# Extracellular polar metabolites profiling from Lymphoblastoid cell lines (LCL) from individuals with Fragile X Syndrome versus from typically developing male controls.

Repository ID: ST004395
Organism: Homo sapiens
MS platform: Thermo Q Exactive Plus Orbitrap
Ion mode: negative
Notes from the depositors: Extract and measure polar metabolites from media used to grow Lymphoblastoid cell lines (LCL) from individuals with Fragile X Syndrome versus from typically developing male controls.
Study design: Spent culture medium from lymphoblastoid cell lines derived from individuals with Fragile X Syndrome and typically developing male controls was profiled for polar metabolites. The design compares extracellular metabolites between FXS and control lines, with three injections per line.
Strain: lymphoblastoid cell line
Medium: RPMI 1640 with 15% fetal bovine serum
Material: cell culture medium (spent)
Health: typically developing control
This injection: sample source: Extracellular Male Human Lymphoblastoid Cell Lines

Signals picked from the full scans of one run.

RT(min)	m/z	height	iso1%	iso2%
10.75	250.837	1.0e5	-	-
10.76	251.867	6.9e4	-	-
10.78	76.969	4.4e5	-	-
10.78	268.997	4.2e5	8	4
10.78	98.023	3.7e5	-	-
10.80	96.989	9.4e4	-	-
10.80	158.035	5.7e4	-	-
10.82	122.035	4.1e5	-	-
10.82	136.050	3.6e5	-	-
10.82	159.067	3.5e5	-	-
10.82	162.066	2.2e5	-	-
10.82	175.062	2.2e5	-	-
10.82	150.066	2.2e5	-	-
10.82	189.077	2.0e5	-	-
10.82	198.078	1.7e5	-	-
10.82	177.077	1.6e5	-	-
10.82	173.082	1.3e5	-	-
10.82	198.880	9.8e4	-	-
10.82	108.055	9.6e4	-	-
10.82	94.003	9.3e4	-	-
10.82	200.093	8.7e4	-	-
10.82	212.094	8.5e4	-	-
10.82	134.071	8.2e4	-	-
10.82	135.066	8.2e4	-	-
10.82	194.917	8.0e4	-	-
10.82	120.019	7.6e4	-	-
10.82	161.082	7.6e4	-	-
10.82	178.061	7.6e4	-	-
10.82	174.066	7.3e4	-	-
10.82	203.093	6.9e4	-	-
10.82	185.046	6.9e4	-	-
10.82	147.030	6.2e4	-	-
10.82	158.071	6.0e4	-	-
10.82	211.073	6.0e4	-	-
10.82	165.077	5.6e4	-	-
10.82	176.046	5.5e4	-	-
10.82	162.030	5.3e4	-	-
10.82	193.072	5.1e4	-	-
10.85	276.842	3.3e5	13	10
10.85	174.936	3.1e5	-	-
10.85	197.885	3.1e5	14	-
10.85	257.845	1.8e5	-	-
10.85	194.890	1.3e5	-	-
10.85	348.815	9.7e4	-	-
10.85	314.864	9.6e4	-	-
10.85	314.877	8.9e4	-	-
10.85	232.883	6.1e4	-	-
10.85	350.810	5.8e4	-	-
10.85	112.998	4.9e4	-	-
10.87	179.882	4.5e5	-	-
10.87	79.956	3.0e5	-	-
10.87	135.894	3.0e5	-	-
10.87	195.926	1.9e5	-	-
10.87	132.899	1.5e5	-	-
10.87	137.891	9.4e4	-	-
10.87	180.882	6.0e4	-	-
10.90	85.028	4.0e5	-	-
10.90	143.915	1.3e5	-	-
10.90	96.964	9.2e4	-	-
10.90	261.835	3.1e5	-	-
10.92	96.962	4.5e5	-	-
10.92	176.916	2.3e5	-	-
10.92	97.963	1.1e5	-	-
10.92	110.043	6.2e4	-	-
10.92	236.883	5.9e4	-	-
10.92	170.889	5.5e4	-	-
10.95	118.941	4.6e5	-	-
10.97	132.029	1.1e5	-	-
10.97	434.813	5.1e4	-	-
10.97	338.854	4.8e4	-	-
10.99	336.859	3.6e5	-	-
10.99	218.905	1.3e5	-	-
10.99	140.045	5.6e4	-	-
10.99	135.066	5.0e4	-	-
11.00	353.899	1.2e5	15	-
11.02	456.808	1.4e5	-	-
11.04	178.883	9.8e4	-	-
11.04	294.993	7.9e4	-	-
11.07	216.918	1.7e5	-	-
11.07	214.073	8.5e4	-	-
11.07	174.066	6.8e4	-	-
11.07	183.067	6.6e4	-	-
11.07	158.934	6.5e4	-	-
11.07	336.868	6.2e4	-	-
11.07	184.954	5.7e4	-	-
11.07	203.057	5.1e4	-	-
11.09	91.029	4.3e5	-	-
11.12	115.039	1.8e5	-	-
11.14	175.024	1.0e5	-	-
11.14	272.883	8.5e4	-	-
11.16	158.943	8.8e4	-	-
11.16	118.950	7.2e4	-	-
11.16	265.148	6.8e4	-	-
11.16	297.244	6.6e4	20	-
11.16	174.946	6.3e4	-	-
11.16	205.035	6.2e4	-	-
11.19	115.075	2.3e5	-	-
11.19	216.928	1.3e5	-	-
11.19	176.935	6.0e4	-	-
11.19	162.959	5.3e4	-	-
11.21	194.946	6.4e4	-	-
11.21	224.915	5.4e4	-	-
11.21	314.906	5.0e4	-	-
11.24	220.899	4.9e4	-	-
11.26	204.088	7.2e4	-	-
11.26	142.040	7.2e4	-	-
11.26	174.078	6.6e4	-	-
11.26	162.030	5.3e4	-	-
11.26	185.046	4.8e4	-	-
11.26	172.051	4.7e4	-	-
11.34	98.023	3.1e5	-	-
11.36	272.078	1.3e5	-	-
11.38	83.024	4.6e5	-	-
11.38	198.917	5.1e4	-	-
11.41	273.024	7.7e4	-	-
11.43	161.092	6.1e4	-	-
11.43	205.012	5.5e4	-	-
11.43	131.075	5.3e4	-	-
11.43	128.071	4.9e4	-	-
11.46	154.061	1.7e5	-	-
11.46	146.045	7.7e4	-	-
11.46	115.920	7.5e4	-	-
11.46	239.016	7.1e4	-	-
11.48	251.041	2.8e5	8	-
11.48	216.060	9.7e4	-	-
11.48	131.076	8.9e4	-	-
11.48	371.000	7.4e4	-	-
11.50	91.021	2.4e5	-	-
11.50	285.155	2.4e5	13	-
11.50	319.092	7.8e4	-	-
11.50	405.113	6.7e4	-	-
11.50	100.932	4.8e4	-	-
11.53	129.091	2.2e5	10	56
11.53	171.074	1.5e5	-	-
11.53	220.101	1.1e5	-	-
11.53	189.072	4.8e4	-	-
11.55	143.107	3.3e5	-	-
11.55	277.040	4.7e4	-	-
11.58	91.029	3.6e5	-	-
11.58	98.023	3.5e5	-	-
11.58	238.127	5.4e4	-	-
11.58	100.003	4.9e4	-	-
11.60	132.078	1.3e5	-	-
11.65	196.062	6.9e4	-	-
11.65	158.035	4.9e4	-	-
11.67	91.029	4.0e5	-	-
11.67	121.051	3.2e5	-	-
11.67	150.066	2.1e5	-	-
11.67	123.019	1.4e5	-	-
11.67	158.046	1.3e5	-	-
11.67	210.078	9.7e4	-	-
11.67	214.073	9.3e4	-	-
11.67	183.067	8.8e4	-	-
11.67	213.089	8.4e4	-	-
11.67	174.066	7.9e4	-	-
11.67	211.073	7.4e4	-	-
11.67	174.078	7.3e4	-	-
11.67	200.057	7.3e4	-	-
11.67	156.056	6.8e4	-	-
11.67	169.051	6.7e4	-	-
11.67	155.035	6.7e4	-	-
11.67	135.030	6.3e4	-	-
11.67	255.100	6.3e4	-	-
11.67	230.104	6.0e4	-	-
11.67	199.062	5.9e4	-	-
11.67	176.046	5.6e4	-	-
11.67	158.071	5.1e4	-	-
11.67	135.019	5.0e4	-	-
11.67	143.035	4.9e4	-	-
11.67	172.051	4.9e4	-	-
11.67	215.093	4.8e4	-	-
11.70	98.023	3.4e5	-	-
11.70	121.028	2.9e5	-	-
11.70	147.029	1.9e5	-	-
11.70	115.039	1.8e5	-	-
11.70	96.976	1.1e5	-	-
11.72	131.089	6.5e4	-	-
11.75	162.959	7.5e4	-	-
11.77	117.927	2.8e5	-	-
11.77	129.018	1.8e5	-	-
11.82	290.088	1.5e5	-	-
11.92	80.964	4.7e5	-	-
11.92	226.073	5.4e4	-	-
11.94	91.029	4.6e5	-	-
11.94	187.062	1.6e5	-	-
11.94	123.019	1.6e5	-	-
11.94	214.073	1.0e5	-	-
11.94	150.030	9.1e4	-	-
11.94	116.024	9.0e4	-	-
11.94	196.062	7.9e4	-	-
11.94	188.057	7.5e4	-	-
11.94	200.093	6.8e4	-	-
11.94	158.035	6.5e4	-	-
11.94	135.030	6.0e4	-	-
11.94	159.030	5.9e4	-	-
11.94	212.093	5.7e4	-	-
11.94	203.093	5.7e4	-	-
11.94	232.084	4.9e4	-	-
11.94	199.073	4.8e4	-	-
11.97	159.113	1.8e5	-	-
12.02	116.070	4.2e5	-	-
12.02	136.050	4.1e5	-	-
12.02	98.023	3.5e5	-	-
12.02	108.019	2.3e5	-	-
12.02	110.035	2.3e5	-	-
12.02	91.021	2.3e5	-	-
12.02	115.039	2.0e5	-	-
12.02	125.034	1.7e5	-	-
12.02	152.045	1.1e5	-	-
12.02	164.071	1.0e5	-	-
12.02	160.062	9.0e4	-	-
12.02	193.072	7.6e4	-	-
12.02	140.045	7.2e4	-	-
12.02	135.066	7.0e4	-	-
12.02	146.054	7.0e4	-	-
12.02	205.072	5.9e4	-	-
12.02	137.046	5.8e4	-	-
12.02	200.057	5.7e4	-	-
12.02	169.051	5.0e4	-	-
12.02	176.057	4.9e4	-	-
12.02	132.038	4.8e4	-	-
12.06	121.028	3.0e5	-	-
12.06	74.992	9.4e4	-	-
12.09	94.003	7.9e4	-	-
12.09	228.931	5.1e4	-	-
12.14	162.959	1.2e5	-	-
12.16	117.927	3.7e5	-	-
12.19	83.024	4.5e5	-	-
12.19	143.107	3.1e5	-	-
12.19	135.894	8.6e4	-	-
12.19	164.115	5.4e4	-	-
12.19	180.957	5.2e4	-	-
12.21	158.943	9.4e4	-	-
12.24	224.915	7.3e4	-	-
12.26	90.922	6.4e4	-	-
12.28	122.966	5.0e4	-	-
12.31	136.890	2.0e5	-	-
12.31	96.976	1.3e5	-	-
12.33	143.107	3.1e5	-	-
12.33	323.146	6.2e4	10	-
12.36	485.199	5.1e4	-	-
12.36	240.870	1.1e5	-	-
12.38	80.964	4.5e5	-	-
12.38	117.927	3.8e5	-	-
12.41	121.028	3.0e5	-	-
12.41	237.871	7.5e4	-	-
12.41	236.870	4.9e4	-	-
12.41	169.051	4.9e4	-	-
12.43	239.871	4.9e4	-	-
12.45	150.066	2.1e5	-	-
12.45	173.046	1.4e5	-	-
12.45	96.976	1.4e5	-	-
12.45	144.056	1.4e5	-	-
12.45	133.040	1.2e5	-	-
12.45	228.088	1.0e5	-	-
12.45	158.046	9.7e4	-	-
12.45	188.057	8.0e4	-	-
12.45	225.089	7.8e4	-	-
12.45	89.013	7.5e4	-	-
12.45	156.056	7.3e4	-	-
12.45	204.088	6.8e4	-	-
12.45	158.035	6.4e4	-	-
12.45	147.030	6.2e4	-	-
12.45	142.040	5.8e4	-	-
12.45	174.078	5.8e4	-	-
12.45	176.046	5.4e4	-	-
12.45	146.054	5.2e4	-	-
12.45	158.071	5.1e4	-	-
12.45	143.035	5.0e4	-	-
12.45	182.046	5.0e4	-	-
12.45	203.093	4.9e4	-	-
12.45	185.046	4.8e4	-	-
12.45	212.057	4.7e4	-	-
12.45	155.035	4.7e4	-	-
12.50	98.023	3.4e5	-	-
12.50	203.088	5.6e4	-	-
12.53	240.089	4.8e4	-	-
12.53	291.055	5.4e4	-	-
12.55	136.050	3.4e5	-	-
12.55	230.075	2.0e5	-	-
12.55	135.030	7.3e4	-	-
12.55	140.045	7.1e4	-	-
12.55	138.030	5.9e4	-	-
12.55	135.066	4.9e4	-	-
12.58	117.927	4.2e5	-	-
12.58	100.932	1.3e5	-	-
12.58	146.094	6.5e4	-	-
12.58	145.102	5.6e4	-	-
12.60	313.186	2.2e5	-	-
12.60	265.057	1.9e5	-	-
12.60	185.090	1.7e5	-	-
12.60	319.064	5.1e4	-	-
12.62	287.039	6.9e4	-	-
12.62	385.016	4.8e4	-	-
12.65	115.919	1.2e5	-	-
12.67	126.055	1.5e5	-	-
12.67	272.883	1.1e5	-	-
12.67	145.091	6.6e4	-	-
12.67	145.092	4.9e4	-	-
12.70	91.029	4.5e5	-	-
12.70	172.062	1.7e5	-	-
12.70	96.976	1.5e5	-	-
12.70	133.040	1.1e5	-	-
12.70	183.067	7.8e4	-	-
12.70	200.057	7.6e4	-	-
12.70	160.062	7.4e4	-	-
12.70	212.094	6.7e4	-	-
12.70	203.057	5.8e4	-	-
12.70	142.040	5.8e4	-	-
12.70	230.104	5.6e4	-	-
12.70	137.046	5.4e4	-	-
12.70	143.035	5.3e4	-	-
12.70	118.003	5.1e4	-	-
12.70	199.073	4.9e4	-	-
12.70	169.051	4.7e4	-	-
12.72	156.056	6.3e4	-	-
12.74	114.933	2.1e5	-	-
12.74	238.870	8.4e4	-	-
12.77	117.927	4.2e5	-	-
12.77	162.959	9.9e4	-	-
12.82	78.958	3.9e5	-	-
12.84	91.029	4.4e5	6	-
12.84	94.003	1.0e5	-	-
12.84	135.030	5.4e4	-	-
12.84	193.072	5.0e4	-	-
12.87	174.078	6.3e4	-	-
12.87	204.088	5.7e4	-	-
12.87	301.051	4.9e4	6	-
12.89	91.021	2.4e5	-	-
12.89	96.976	1.6e5	-	-
12.89	341.192	5.9e4	-	-
12.91	172.957	1.3e5	-	-
12.92	489.158	5.4e4	-	-
12.94	214.073	9.3e4	-	-
12.94	158.035	6.4e4	-	-
12.94	191.093	5.4e4	-	-
12.94	154.946	5.3e4	-	-
12.94	135.019	4.9e4	-	-
12.96	293.063	1.6e5	-	-
12.99	129.055	1.9e5	-	-
12.99	271.081	8.3e4	-	-
13.01	121.028	3.2e5	-	-
13.01	173.095	1.2e5	-	-
13.03	98.023	3.6e5	-	-
13.03	132.085	3.4e5	9	-
13.03	108.019	2.2e5	-	-
13.03	188.057	8.1e4	-	-
13.03	132.019	7.7e4	-	-
13.03	211.029	6.0e4	-	-
13.03	146.054	5.8e4	-	-
13.03	98.035	4.8e4	-	-
13.06	258.082	4.6e5	-	-
13.06	173.096	1.5e5	-	-
13.06	228.088	9.1e4	-	-
13.06	183.067	8.2e4	-	-
13.06	199.062	7.4e4	-	-
13.06	200.093	6.3e4	-	-
13.06	173.093	5.8e4	-	-
13.06	159.030	5.6e4	-	-
13.06	237.089	5.6e4	-	-
13.06	182.046	4.7e4	-	-
13.08	347.216	4.2e5	13	-
13.08	565.293	1.5e5	24	-
13.08	584.324	1.2e5	22	4
13.08	619.305	8.9e4	22	4
13.08	236.100	8.5e4	-	-
13.08	445.193	5.7e4	-	-
13.11	174.101	3.6e5	7	-
13.11	145.061	3.0e5	-	-
13.11	129.091	2.2e5	-	-
13.11	154.061	1.5e5	-	-
13.11	273.030	1.0e5	-	-
13.11	695.440	1.9e5	29	8
13.13	133.065	4.7e4	-	-
13.13	370.202	1.4e5	-	-
13.15	173.110	1.2e5	-	-
13.15	131.076	4.9e4	-	-
13.15	132.078	4.8e4	-	-
13.16	367.105	7.5e4	-	-
13.18	173.097	9.2e4	-	-
13.18	146.045	8.4e4	-	-
13.18	94.003	7.4e4	-	-
13.18	181.071	7.2e4	-	-
13.18	213.084	5.3e4	-	-
13.20	98.023	3.5e5	-	-
13.20	96.976	1.5e5	-	-
13.23	195.086	4.6e5	-	-
13.23	95.979	2.4e5	-	-
13.23	231.063	4.8e4	-	-
13.25	178.059	1.9e5	-	-
13.25	391.180	9.4e4	-	-
13.27	214.073	7.8e4	-	-
13.35	117.927	3.8e5	-	-
13.35	98.023	3.8e5	-	-
13.35	91.029	3.8e5	-	-
13.37	235.079	1.5e5	-	-
13.37	301.051	7.5e4	-	-
13.37	160.062	6.2e4	-	-
13.44	315.045	4.8e4	-	-
13.47	112.936	8.2e4	-	-
